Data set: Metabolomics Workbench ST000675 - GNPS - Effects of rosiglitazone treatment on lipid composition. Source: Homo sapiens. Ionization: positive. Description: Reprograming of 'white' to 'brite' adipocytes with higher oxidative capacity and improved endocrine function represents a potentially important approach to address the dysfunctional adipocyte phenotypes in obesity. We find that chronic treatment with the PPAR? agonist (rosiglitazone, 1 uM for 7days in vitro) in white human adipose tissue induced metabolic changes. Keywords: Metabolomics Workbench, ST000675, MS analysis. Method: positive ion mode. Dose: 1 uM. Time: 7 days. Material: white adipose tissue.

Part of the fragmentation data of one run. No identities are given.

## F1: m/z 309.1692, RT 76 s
69.0396:3 99.0469:10 105.0676:11 131.0876:11 133.0643:100 133.0945:4 147.0790:4 153.0506:8 159.0872:6 159.1174:14 180.0782:5 187.1079:14 193.1240:3 221.1182:7 226.1113:14 231.1031:43 249.1124:52 253.1578:5 291.1419:4 292.2640:6

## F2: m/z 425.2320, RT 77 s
105.0638:5 107.0938:2 133.0656:88 135.0770:21 170.9633:15 172.9793:12 216.9672:3 233.0506:10 233.1159:24 276.9257:8 291.1609:44 300.9893:20 304.9778:12 362.9262:9 363.0096:17 365.0184:30 425.2274:100

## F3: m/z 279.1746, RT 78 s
57.0711:3 98.9748:87 121.0283:6 149.0228:100 158.0103:3 158.9950:48 159.0333:42 173.0495:7 177.0041:5 177.0379:5 196.9188:2 201.0456:53 205.0874:9 219.0183:10 219.0532:12 219.0619:6 219.0881:11 220.1237:3 220.8876:2 243.2089:3 246.1418:3 261.1569:2

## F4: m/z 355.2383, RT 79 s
59.0634:100 133.0601:11 179.0793:13 250.9547:15 338.2246:52

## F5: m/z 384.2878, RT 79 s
88.1135:100 133.0674:15 134.0674:55 189.1285:9 205.1158:46 321.2443:11 339.2039:35 339.2650:47 367.1660:37 367.2445:37 384.2930:25

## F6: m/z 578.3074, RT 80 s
165.0388:9 395.1046:36 451.1628:100 456.0417:6 474.0841:6 561.2739:57

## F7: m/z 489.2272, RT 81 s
59.0668:19 401.1234:11 489.2229:100

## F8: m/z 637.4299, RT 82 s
59.0650:10 89.0645:3 133.0882:7 135.1184:2 177.1084:2 184.0752:2 283.1767:5 309.2782:34 327.2163:2 375.2051:2 419.1758:2 459.2753:2 479.2724:3 517.3416:4 531.8494:2 574.2475:4 575.1932:3 593.1308:9 611.4060:15 619.9175:44 628.9174:6 637.4332:100

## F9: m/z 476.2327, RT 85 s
363.1676:22 416.1386:9 431.1813:100 459.2860:5

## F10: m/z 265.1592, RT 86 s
91.0533:13 115.0573:21 116.0695:4 129.0693:12 131.0853:7 145.0228:4 149.0558:2 159.0790:36 265.1569:100

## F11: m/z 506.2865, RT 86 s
59.0618:3 105.0720:21 119.0492:4 247.0958:3 249.1127:21 293.1082:3 365.2729:11 369.1674:18 383.1458:3 462.1479:3 489.2245:100 489.2649:2 506.2858:10

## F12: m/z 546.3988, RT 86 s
100.1145:6 119.0882:6 121.0671:5 133.0847:8 147.0773:1 165.0874:6 177.1100:5 184.0728:3 291.2249:6 315.1858:4 318.1885:6 398.1698:9 403.2192:9 403.2410:40 426.1490:21 529.3621:36 529.3842:28 546.3919:100

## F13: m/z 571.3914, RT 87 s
120.0867:3 131.0686:2 133.0856:5 155.0634:2 177.1085:4 195.1308:2 199.0934:3 239.1324:2 239.1423:6 309.2789:28 405.1318:4 449.1150:7 486.1485:4 509.1025:6 545.3636:36 553.8532:2 553.8762:45 553.9233:1 554.3602:1 554.3801:5 562.8780:14 571.3931:100

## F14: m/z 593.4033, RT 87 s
89.0603:6 119.0874:22 120.0922:6 133.0639:5 133.0868:12 177.1118:8 239.1465:3 265.2524:5 279.1299:5 280.1152:3 283.1771:3 309.2788:40 327.2029:3 414.1905:7 533.1445:3 547.2758:5 548.2693:52 549.2336:3 567.3760:36 575.8888:44 584.8923:18 593.4053:100

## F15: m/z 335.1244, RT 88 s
256.9633:12 335.1255:100

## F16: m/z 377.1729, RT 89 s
98.9765:12 159.1033:14 256.9655:94 274.9827:2 316.9997:17 317.1795:60 377.1683:100

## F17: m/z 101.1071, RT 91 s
59.0636:29 59.0704:12 60.0492:10 84.0932:2 101.1096:100

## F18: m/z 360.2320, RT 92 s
88.1114:3 88.1183:2 105.0361:11 163.0743:100 207.1146:5 214.9496:8 240.9851:5 301.1328:4 325.1577:4 343.1434:9 343.1700:15 360.2292:98

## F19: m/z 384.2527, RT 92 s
88.1137:13 133.0603:21 189.1296:43 288.9309:4 324.0503:4 339.1830:50 349.2943:8 367.2520:4 367.3278:26 384.2500:100

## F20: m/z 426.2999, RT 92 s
59.0624:9 74.1021:8 88.1145:96 100.1084:12 426.3023:100

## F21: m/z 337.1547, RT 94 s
216.8619:80 216.9513:100 279.0867:23

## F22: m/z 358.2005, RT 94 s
88.1180:2 135.0886:12 152.0602:5 165.0679:4 191.1012:2 196.9228:4 229.0447:2 256.9670:12 257.1082:3 265.0596:5 313.1459:4 341.0932:100 358.1980:15

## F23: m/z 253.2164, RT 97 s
84.0834:56 119.0802:17 151.0783:57 170.0811:100 197.1168:22 217.1986:45 236.1751:47

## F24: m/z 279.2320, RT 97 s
54.9875:2 57.0714:3 88.1129:4 93.0343:2 98.9768:100 121.0336:2 149.0230:100 154.0820:3 158.0156:2 158.9970:64 159.0324:63 171.0391:4 173.0514:9 177.0024:3 201.0467:74 205.0841:17 219.0153:7 219.0595:25 219.0934:12 237.1391:2 262.2322:2 279.2307:14

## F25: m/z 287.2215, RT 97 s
59.0638:13 67.0553:18 95.0879:16 100.1088:8 112.0432:12 123.0831:25 145.0956:13 203.1426:55 228.1603:17 245.1471:100 252.2030:97 269.2437:27 270.1697:37 270.2137:98 270.2512:55

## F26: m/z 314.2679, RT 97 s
59.0622:3 67.0619:9 88.1160:15 91.0497:7 91.0576:39 92.0573:23 92.0709:11 119.0910:20 121.1048:2 142.0860:8 145.1006:5 149.0227:53 150.0251:28 154.0839:8 205.0892:21 206.0918:21 255.1396:11 261.2184:18 279.1992:11 279.2289:100 281.0518:11 297.2469:57

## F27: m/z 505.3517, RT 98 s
59.0649:11 111.0460:5 133.0887:9 199.0984:6 265.2493:14 279.1173:11 309.2690:23 309.2816:16 333.0660:12 384.9900:17 389.1343:4 426.2943:18 445.1425:19 445.1723:5 445.1923:90 479.3225:51 487.3266:5 487.8335:46 505.3571:100

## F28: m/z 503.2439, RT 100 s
59.0621:4 105.0690:16 119.0453:6 119.0569:4 119.0871:33 249.1174:10 263.1227:6 293.0947:9 355.0402:7 355.1546:2 380.9786:5 383.1691:10 440.9735:5 445.1281:8 458.9902:5 503.2371:100

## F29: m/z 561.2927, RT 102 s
59.0614:7 119.0889:4 292.9361:6 397.1521:2 499.0145:6 501.1086:10 503.2436:4 561.2939:100

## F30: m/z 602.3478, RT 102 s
119.0188:1 119.0853:16 185.0997:1 271.1364:2 289.1366:1 355.1230:1 384.1419:1 405.2188:1 421.2031:11 421.2839:1 423.2140:2 423.2372:1 498.0864:1 503.2404:1 540.2511:1 542.0996:1 542.2212:1 544.3447:1 557.2691:6 557.2995:20 596.3967:3 602.3486:100
